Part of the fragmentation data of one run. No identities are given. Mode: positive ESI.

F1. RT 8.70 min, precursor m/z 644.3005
[[627.2819,10] [626.2108,40] [625.1993,5] [624.2138,5] [576.1680,10] [574.1190,6] [566.2665,12] [559.1593,30] [558.1591,100] [556.1313,6] [548.1875,9] [508.1366,8] [506.1292,5] [498.0854,8] [480.0284,9]]

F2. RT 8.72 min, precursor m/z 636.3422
[[619.1509,5] [618.1550,11] [617.2091,9] [616.1907,18] [598.1728,5] [579.3336,4] [578.3369,15] [577.2889,35] [576.1821,11] [566.0785,6] [565.1012,6] [564.1508,4] [354.0514,11] [353.0720,64] [307.0436,15] [306.0541,100] [247.0066,10]]

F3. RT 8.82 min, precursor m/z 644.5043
[[627.2332,6] [626.2559,11] [626.0026,4] [625.2483,10] [576.1412,8] [575.1809,53] [574.1897,100] [567.1218,14] [559.1721,10] [558.1224,32] [480.1315,5] [266.0027,11]]

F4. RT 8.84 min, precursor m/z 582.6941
[[566.1066,31] [565.1206,27] [564.1821,81] [546.2328,9] [536.1504,6] [526.2139,5] [525.2019,6] [525.0789,22] [524.0918,100] [514.9597,6] [514.1492,36] [513.0798,60] [512.0200,11] [511.1351,6] [510.1057,19] [507.0997,9] [506.1728,7] [498.0197,9] [497.0946,11] [493.0099,7] [456.0531,6] [434.0196,9] [425.9282,5] [423.9911,7] [414.9089,5] [326.0430,6] [278.0225,11] [262.0992,10]]

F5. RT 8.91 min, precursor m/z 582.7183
[[566.1478,10] [565.2246,9] [564.1836,21] [563.9371,4] [563.1950,5] [548.1472,5] [525.1702,7] [524.1530,16] [514.1143,13] [513.0836,16] [512.0505,6] [510.0505,5] [498.0762,36] [497.0689,100] [329.9845,5]]

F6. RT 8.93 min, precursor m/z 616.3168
[[600.1342,10] [599.3293,10] [599.1660,40] [598.1539,100] [596.8674,6] [588.1851,5] [587.2563,5] [580.1852,7] [559.2188,8] [558.1589,20] [548.0706,13] [547.0436,23] [546.1240,17] [545.1267,26] [544.0873,23] [540.1417,13] [532.0846,5] [531.0917,5] [530.0415,15] [529.0065,9] [528.0695,10] [522.0927,5] [510.0128,8] [483.1454,5] [471.9903,5] [467.9550,4] [359.9839,21] [294.0107,5]]

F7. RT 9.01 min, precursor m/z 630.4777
[[614.1564,100] [613.2032,12] [612.2889,64] [600.1783,5] [596.2383,5] [556.1161,23] [551.1940,5] [545.1367,12] [544.1493,34] [543.1443,85] [542.1351,72] [541.1684,6] [540.1075,4] [528.0754,4] [262.9865,5] [262.0424,13]]

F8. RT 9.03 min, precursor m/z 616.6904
[[600.1494,30] [599.1637,40] [598.1925,100] [588.2838,7] [582.0972,10] [581.1155,11] [580.1830,14] [570.1334,6] [560.1546,12] [558.0834,14] [549.1100,19] [548.0521,33] [547.0426,58] [546.0677,33] [545.0861,7] [544.0750,18] [542.1187,20] [532.0585,6] [531.1025,8] [530.1110,9] [529.0885,6] [528.0613,9] [520.2005,6] [469.0362,6] [428.9174,7] [428.0140,11] [409.9327,7] [295.9009,6]]

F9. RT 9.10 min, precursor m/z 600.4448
[[583.2225,8] [582.1849,34] [543.1781,6] [542.1178,12] [538.9026,5] [532.1683,10] [524.1676,8] [516.0808,5] [515.0707,32] [514.0883,100] [496.0587,5] [494.9953,4]]

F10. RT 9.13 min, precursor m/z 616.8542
[[600.3328,14] [600.1642,43] [599.2144,30] [598.1650,100] [597.1631,8] [582.1819,10] [564.1297,9] [558.0814,16] [556.0277,10] [549.0652,9] [548.6261,9] [548.0656,65] [547.0234,40] [546.0815,25] [544.1399,18] [542.1365,29] [541.1492,31] [540.1123,77] [531.0027,11] [530.0684,9] [529.2895,11] [516.0554,9] [512.0013,17] [499.0531,8] [428.1473,8] [360.1017,12] [336.9936,9] [267.7963,8]]

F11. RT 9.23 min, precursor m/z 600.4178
[[584.1608,7] [583.2218,8] [582.1967,34] [571.1804,4] [565.1815,7] [564.2393,6] [563.1740,6] [542.2076,11] [540.1704,5] [538.9625,9] [532.1187,11] [531.1568,5] [530.0679,6] [525.1088,10] [524.1116,15] [517.1383,5] [516.0696,6] [515.0476,25] [514.0902,100] [513.0490,7] [500.0820,4] [496.0404,8] [493.9085,6]]

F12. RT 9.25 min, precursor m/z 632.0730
[[615.2392,36] [614.2631,99] [613.3373,5] [612.3342,12] [596.3304,7] [556.1022,5] [554.2175,12] [547.1613,35] [546.1373,50] [545.1526,100] [544.1161,7] [542.1349,9] [536.2509,4] [529.0175,9] [528.1085,6] [496.1791,11] [308.8881,4] [282.0356,16] [264.0611,10] [261.9584,5]]

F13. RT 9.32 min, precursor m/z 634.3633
[[617.1439,9] [616.1684,19] [598.1740,4] [559.0801,38] [558.1338,100] [547.0927,8]]

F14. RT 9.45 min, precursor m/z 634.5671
[[618.2443,6] [617.1801,17] [616.1785,39] [615.1942,29] [598.1240,4] [560.1227,11] [559.0954,33] [558.0894,100] [549.0876,30] [548.0707,41] [547.0691,89]]

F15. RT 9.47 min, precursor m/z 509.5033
[[455.0733,5] [454.0478,6] [453.9250,19] [453.0694,45] [442.7441,15] [441.9479,34] [441.0141,100] [397.1476,4] [384.8994,36] [377.1097,6] [375.0850,5] [374.0055,7] [372.8354,18] [309.9827,9] [197.9856,14]]

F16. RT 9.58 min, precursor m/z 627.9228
[[612.9414,15] [610.2426,63] [609.2289,36] [608.2310,100] [583.1924,11] [559.1166,14] [558.1892,21] [557.1909,12] [556.1139,48] [552.1832,12] [551.1569,66] [550.1074,100] [543.2040,21] [542.0873,34] [541.1059,60] [540.1561,47] [539.1002,17] [532.1259,23] [479.9905,12] [473.0809,11] [464.0594,13] [463.0339,11] [450.1462,12] [406.1060,10] [306.7961,14] [305.9388,37] [303.9818,19] [291.9928,11]]

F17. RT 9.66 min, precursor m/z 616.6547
[[600.1804,26] [599.1533,38] [598.1803,100] [588.1073,5] [581.1597,7] [580.1068,9] [560.0732,6] [559.1183,18] [558.1178,44] [549.0370,9] [548.0750,20] [547.1038,55] [546.0936,25] [545.1110,9] [544.1667,12] [540.1101,5] [530.1471,4] [528.0662,7] [526.0610,5] [363.9621,5] [311.8943,5] [283.9771,5]]

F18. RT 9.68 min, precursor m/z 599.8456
[[584.0842,15] [583.2291,44] [582.1922,100] [581.2371,19] [580.1781,27] [564.1262,16] [563.1879,13] [555.0872,10] [553.1797,9] [540.2110,10] [532.1296,16] [531.1376,18] [530.9019,17] [528.1603,14] [527.1498,9] [525.1096,18] [524.1277,92] [515.0955,18] [514.0660,37] [513.0485,25] [462.1266,25] [445.9280,9] [433.9529,17] [423.0714,10] [419.9995,11] [379.8818,9] [248.0045,13] [244.9832,10]]

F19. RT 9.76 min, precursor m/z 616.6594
[[600.2582,25] [599.1372,45] [598.1624,100] [597.3656,8] [588.2038,17] [582.1487,13] [561.9281,9] [560.0627,28] [559.0684,16] [558.0787,50] [554.1685,8] [552.1852,10] [549.0708,11] [548.1359,21] [547.0480,47] [546.1094,31] [545.8547,9] [544.0291,17] [532.2178,8] [532.0303,14] [530.0929,14] [529.0427,8] [523.0847,8] [519.0223,8] [467.9818,14] [466.9497,11] [364.0263,12] [255.9402,9]]

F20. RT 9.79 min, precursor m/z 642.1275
[[625.2234,8] [624.2122,26] [606.2285,5] [567.1470,39] [566.2092,100] [556.1378,4] [555.1356,11] [347.0293,4]]

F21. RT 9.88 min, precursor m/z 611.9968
[[595.2016,15] [594.2479,44] [527.1383,10] [526.1437,37] [525.1638,100] [524.2245,88] [262.0303,12]]

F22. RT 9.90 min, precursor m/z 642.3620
[[640.3921,6] [626.2077,4] [625.2241,10] [624.2435,24] [606.1699,5] [567.1763,41] [566.1493,100] [558.1606,16] [557.1279,6] [556.0962,11] [555.2107,6] [525.1473,16]]

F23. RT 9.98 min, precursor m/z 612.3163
[[595.2559,10] [594.2093,22] [580.2308,5] [527.0898,6] [526.1168,32] [525.1710,100] [524.1958,32] [261.9773,6]]

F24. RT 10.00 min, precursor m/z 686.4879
[[684.3514,14] [671.2272,5] [670.2859,5] [669.2523,12] [668.2903,29] [666.6031,12] [627.2103,7] [626.2940,20] [618.2885,6] [617.1998,12] [616.1997,13] [610.1394,6] [609.3063,6] [608.2274,18] [602.1622,10] [601.2078,44] [600.1976,100] [599.1572,21] [566.2054,12] [549.1037,9] [548.1707,22] [530.1182,12] [503.1704,5] [482.1417,5] [479.9692,7] [463.1497,5] [461.9565,5] [419.9848,5]]

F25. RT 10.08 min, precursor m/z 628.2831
[[612.2106,6] [611.2406,37] [610.2737,100] [593.2792,5] [592.2236,15] [560.1847,8] [559.1737,22] [558.1844,71] [557.1566,5] [556.1241,5] [551.2275,5] [550.2355,10] [543.1256,10] [542.1466,31] [541.1442,58] [540.1828,55] [532.1797,12] [523.1816,5] [514.1964,5] [492.1660,12] [474.1365,9] [464.0833,5] [462.1107,5] [422.0755,5] [262.0121,4]]

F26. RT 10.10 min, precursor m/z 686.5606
[[670.1630,16] [669.2426,17] [668.2708,43] [667.6607,16] [666.6223,37] [651.1743,12] [626.2739,24] [602.2240,31] [601.2312,65] [600.1481,100] [583.2177,15] [566.1237,16] [550.2100,11] [548.2829,18] [532.1467,14] [530.1520,27] [522.1418,17] [521.9569,11] [503.1414,12] [463.0710,11] [462.0529,40] [446.0403,21] [303.9075,13] [278.1107,11] [273.0043,23] [259.8706,13] [255.0009,14] [209.8954,15]]

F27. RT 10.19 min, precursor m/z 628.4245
[[613.3289,5] [612.3121,9] [611.3043,49] [610.2472,100] [609.2884,5] [594.1638,5] [593.2692,10] [592.2103,20] [560.2167,12] [559.1575,34] [558.1422,96] [556.2136,10] [551.2238,5] [550.1917,14] [543.1240,4] [542.1918,31] [541.1558,64] [540.1434,55] [533.2029,7] [532.1971,15] [523.1156,5] [514.1738,8] [493.1038,8] [492.1559,14] [474.1606,17] [436.0165,5] [262.0319,7]]

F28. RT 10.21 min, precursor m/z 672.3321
[[656.2131,12] [655.2824,17] [654.3010,38] [587.1224,7] [586.1937,37] [585.8749,5] [585.1923,100] [584.2360,79] [261.9915,8]]

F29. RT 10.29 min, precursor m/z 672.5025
[[655.3334,26] [654.2880,30] [652.6603,7] [615.2191,5] [614.3668,5] [587.0768,5] [586.1857,45] [585.1815,100] [584.1859,36] [261.9694,5]]

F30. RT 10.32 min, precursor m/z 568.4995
[[552.1467,19] [550.9610,25] [550.2725,21] [550.1244,86] [533.1700,17] [532.2192,23] [532.0305,20] [509.0931,17] [508.7407,11] [499.1117,30] [498.1030,100] [495.9745,23] [495.2093,12] [491.1400,19] [483.0407,9] [481.9636,26] [481.0753,56] [480.0952,37] [464.0820,12] [463.0541,25] [462.0767,9] [418.1472,11] [410.1156,10] [395.8659,14] [364.0222,12] [339.9596,13] [313.9761,13] [302.0530,10]]

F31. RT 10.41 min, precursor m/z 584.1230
[[568.1885,13] [567.1812,46] [566.1615,100] [564.2180,5] [549.2198,4] [548.2463,9] [516.1819,4] [515.0814,23] [514.0900,76] [513.0824,6] [512.0248,9] [499.1167,5] [498.1131,27] [497.1262,42] [496.0961,35] [478.0828,4] [436.0798,4]]

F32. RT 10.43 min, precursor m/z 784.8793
[[767.4331,20] [767.1729,16] [765.1401,12] [764.2719,10] [754.9597,12] [751.3340,8] [747.9910,25] [744.5024,13] [740.6190,10] [720.7408,9] [709.9308,13] [699.3033,9] [687.2400,8] [672.4531,15] [671.8538,8] [671.1977,47] [670.2898,100] [669.9055,8] [645.2106,10] [632.3658,9] [593.9913,10] [537.0532,10] [507.0846,9] [463.9281,8] [437.3165,20] [406.0220,9] [356.0533,12] [242.9279,11]]

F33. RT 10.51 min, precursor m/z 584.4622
[[568.1044,6] [567.1808,37] [566.1857,100] [548.1792,13] [516.0596,6] [515.0923,28] [514.1063,78] [512.0804,5] [508.1248,11] [499.1259,7] [498.1407,29] [497.1284,35] [496.1514,28] [480.1191,4] [478.0117,5] [303.9658,5] [261.9913,4]]

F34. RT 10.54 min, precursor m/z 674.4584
[[658.3781,5] [658.1554,8] [657.2404,22] [656.3053,55] [640.1292,8] [638.3837,5] [600.1356,70] [596.3240,8] [590.1680,5] [589.1135,27] [588.1909,42] [587.2338,100] [582.1879,7] [537.2351,6] [536.2090,25] [282.0312,15] [264.0144,6] [196.0730,4]]

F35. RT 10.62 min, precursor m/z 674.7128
[[658.1778,26] [657.2229,6] [656.2888,26] [600.1360,100] [590.1138,8] [589.0984,21] [588.2374,25] [587.2084,65] [582.1608,7] [536.2202,10]]

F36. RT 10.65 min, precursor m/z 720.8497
[[703.8732,12] [703.5350,14] [703.2405,17] [702.3860,14] [702.1254,28] [701.2949,44] [699.9937,9] [698.0223,17] [675.1779,9] [674.1151,9] [672.4913,10] [646.0936,90] [645.2207,100] [644.1153,86] [633.1909,11] [627.1778,15] [579.5612,18] [578.4706,68] [578.2747,21] [571.9908,12] [563.9905,12] [509.4599,9] [463.2402,9] [427.9277,10] [416.0530,12] [414.9903,10] [298.7098,10] [296.9280,11]]

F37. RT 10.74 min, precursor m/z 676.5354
[[660.1697,6] [659.4414,7] [659.1144,7] [658.9158,6] [658.2035,56] [657.2020,8] [640.1557,5] [619.0970,5] [601.1091,42] [600.1266,100] [599.2626,8] [597.3250,6] [590.1249,5] [589.2851,8] [589.0228,14] [291.0795,4]]

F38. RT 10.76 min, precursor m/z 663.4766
[[647.0246,23] [646.7096,12] [646.0849,11] [645.3638,29] [644.1160,18] [638.1559,11] [607.2698,55] [603.8655,18] [587.3974,26] [576.0535,16] [574.1744,25] [565.4591,14] [552.2732,17] [551.2465,58] [538.2274,15] [535.8972,12] [523.4468,91] [496.0097,29] [495.0721,22] [489.1499,13] [483.1179,11] [482.1786,22] [481.0735,100] [440.8342,14] [337.0218,19] [304.8655,11] [277.0533,16] [255.0218,14]]

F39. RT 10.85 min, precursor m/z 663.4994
[[645.9908,14] [645.3000,14] [645.0881,11] [644.1911,25] [643.6468,10] [627.0530,10] [623.3037,18] [608.0930,10] [607.2719,12] [607.1190,17] [603.3345,11] [602.1186,13] [601.7422,11] [551.1431,30] [539.0546,13] [537.9913,47] [537.0959,32] [524.3351,15] [523.2987,100] [514.0223,14] [504.1155,23] [496.1156,10] [495.1469,26] [487.1168,9] [481.1195,56] [424.1784,11] [262.9314,10] [203.9905,10]]

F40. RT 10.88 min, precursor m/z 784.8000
[[769.3337,27] [768.3349,48] [766.3472,100] [765.3041,83] [757.5217,27] [747.2093,36] [722.3973,29] [710.4314,37] [710.1083,27] [703.2021,60] [702.2380,31] [702.0304,32] [701.8482,53] [700.9747,45] [700.2415,35] [699.2598,30] [668.3342,31] [652.1157,35] [629.2717,34] [625.3035,32] [621.3500,54] [600.4280,40] [544.8968,30] [535.1467,31] [522.1739,48] [489.3030,62] [461.0128,26] [411.1154,28]]

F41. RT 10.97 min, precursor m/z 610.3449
[[595.2213,5] [594.2136,12] [593.2361,42] [592.2520,100] [574.2340,10] [551.1960,8] [542.1809,10] [541.1255,32] [540.1210,83] [539.1550,7] [538.1363,12] [532.1862,22] [526.1199,5] [525.1093,15] [524.1401,34] [523.1428,55] [522.1675,39] [515.2239,9] [514.1913,10] [504.1120,7] [464.0862,9] [463.1133,7] [462.1000,12] [446.0835,8] [444.0348,8] [434.1034,5] [420.1105,5] [304.0112,8]]

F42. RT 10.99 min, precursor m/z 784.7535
[[770.3036,37] [767.8424,27] [767.2318,100] [766.3561,96] [764.4566,65] [751.4413,36] [744.1505,32] [740.3030,30] [739.3433,29] [716.5464,24] [710.1777,25] [698.4773,28] [695.6473,28] [676.6479,33] [674.2715,27] [647.9905,59] [609.4281,28] [599.5402,59] [553.2097,25] [548.2727,50] [534.2092,23] [532.8054,57] [503.0222,28] [500.1711,28] [487.9910,27] [339.2092,62] [281.0218,42] [227.2719,29]]

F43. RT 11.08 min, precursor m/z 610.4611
[[594.2035,16] [593.2400,30] [592.2251,100] [575.2018,6] [574.2468,9] [551.2075,5] [542.1157,11] [541.1450,36] [540.1387,75] [538.1102,10] [533.1638,5] [532.1777,19] [525.1177,13] [524.1595,27] [523.1259,52] [522.1230,37] [514.1555,14] [506.1436,5] [504.1907,4] [464.0255,7] [463.0287,5] [462.0350,10] [446.0885,12] [444.0489,8] [420.0804,7] [404.0090,5] [325.9926,6] [304.0139,5]]

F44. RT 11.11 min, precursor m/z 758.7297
[[740.3726,29] [739.4523,80] [721.3033,13] [678.1449,100] [676.3879,16] [676.1135,29] [675.0896,14] [674.8661,14] [647.2097,13] [646.3342,14] [637.3656,19] [612.0240,14] [577.5162,26] [573.5217,25] [561.2735,24] [537.3655,12] [532.4905,23] [501.1725,26] [488.8701,14] [482.1791,17] [479.1477,11] [467.2481,12] [448.9885,25] [448.1472,14] [421.1478,13] [352.8669,16] [348.1104,18] [301.0844,12]]

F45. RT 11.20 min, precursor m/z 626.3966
[[610.2408,6] [609.2380,31] [608.2573,100] [566.1956,10] [558.0985,8] [557.1471,26] [556.1819,80] [549.1951,10] [548.1965,25] [541.0747,5] [540.1791,20] [539.1554,32] [538.1614,31] [530.1515,7] [480.0482,5]]

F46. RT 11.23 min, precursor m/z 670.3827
[[654.2560,9] [653.2740,42] [652.2810,100] [635.2520,8] [634.2377,12] [602.2114,7] [601.1968,38] [600.2039,89] [598.2063,9] [593.2010,7] [592.2775,16] [585.2277,6] [584.2072,33] [583.2043,51] [582.2026,34] [574.2408,5] [565.2220,5] [564.1898,6] [551.2556,6] [550.2452,20] [533.1867,11] [532.2150,36] [515.1633,8] [514.1900,18] [464.1248,8] [463.0922,6] [462.1060,7] [446.0830,7]]

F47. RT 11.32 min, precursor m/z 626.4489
[[610.2629,13] [609.2287,43] [608.2632,100] [590.2342,7] [558.1171,6] [557.1417,22] [556.1537,58] [541.1216,7] [540.1821,27] [539.1485,35] [538.1362,25] [460.0840,5]]

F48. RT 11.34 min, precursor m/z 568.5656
[[552.2512,9] [551.1851,58] [550.1710,100] [534.2058,6] [533.1631,28] [532.1406,52] [510.1606,7] [501.0725,7] [500.0785,10] [499.0808,50] [498.0668,94] [493.0920,17] [492.0311,22] [483.0405,6] [482.1338,33] [481.0895,45] [480.0389,43] [474.0442,8] [464.0130,19] [463.0666,28] [462.2204,9] [422.0566,6] [405.0068,7] [332.9618,6] [331.9959,16] [315.0377,8] [313.9851,11] [245.9604,9]]

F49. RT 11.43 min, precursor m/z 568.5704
[[552.1258,9] [551.1861,42] [550.1527,100] [533.1615,14] [532.1235,17] [510.2002,13] [499.1380,18] [498.0049,52] [495.1942,10] [494.1343,11] [492.0591,18] [487.2092,9] [484.1044,10] [482.1257,17] [481.1811,43] [480.0825,10] [465.0493,11] [464.0223,28] [444.0531,9] [372.1054,12] [371.0188,39] [358.1467,10] [331.9869,12] [326.9681,21] [323.8680,9] [314.8051,9] [313.9423,9] [245.8968,12]]

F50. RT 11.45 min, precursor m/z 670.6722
[[654.1955,10] [653.6140,24] [653.3448,19] [653.1484,15] [652.6603,38] [652.3293,100] [651.5462,7] [634.2870,14] [616.5495,7] [602.2546,15] [601.2205,28] [600.1674,55] [592.1710,11] [585.2240,10] [584.1227,21] [583.1858,40] [582.1467,10] [550.1591,20] [532.1810,21] [532.0281,17] [514.1498,9] [480.9553,10] [477.9593,7] [459.0402,7] [445.9385,7] [422.1318,7] [396.0265,7] [378.1630,9]]

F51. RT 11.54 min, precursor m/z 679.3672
[[677.4254,100] [599.1130,8] [598.1362,34] [597.2189,17] [596.6781,5] [462.0925,5] [461.0023,12] [394.1157,4]]

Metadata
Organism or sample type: Fungi
MS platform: amaZon X
Study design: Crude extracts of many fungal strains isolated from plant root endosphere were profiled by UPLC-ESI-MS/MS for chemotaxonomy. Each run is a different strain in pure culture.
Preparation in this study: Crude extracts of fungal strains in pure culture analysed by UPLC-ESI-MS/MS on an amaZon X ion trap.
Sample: material: crude extract of pure fungal culture; setting: root endosphere isolate; method: UPLC-ESI-MS/MS, amaZon X
Study: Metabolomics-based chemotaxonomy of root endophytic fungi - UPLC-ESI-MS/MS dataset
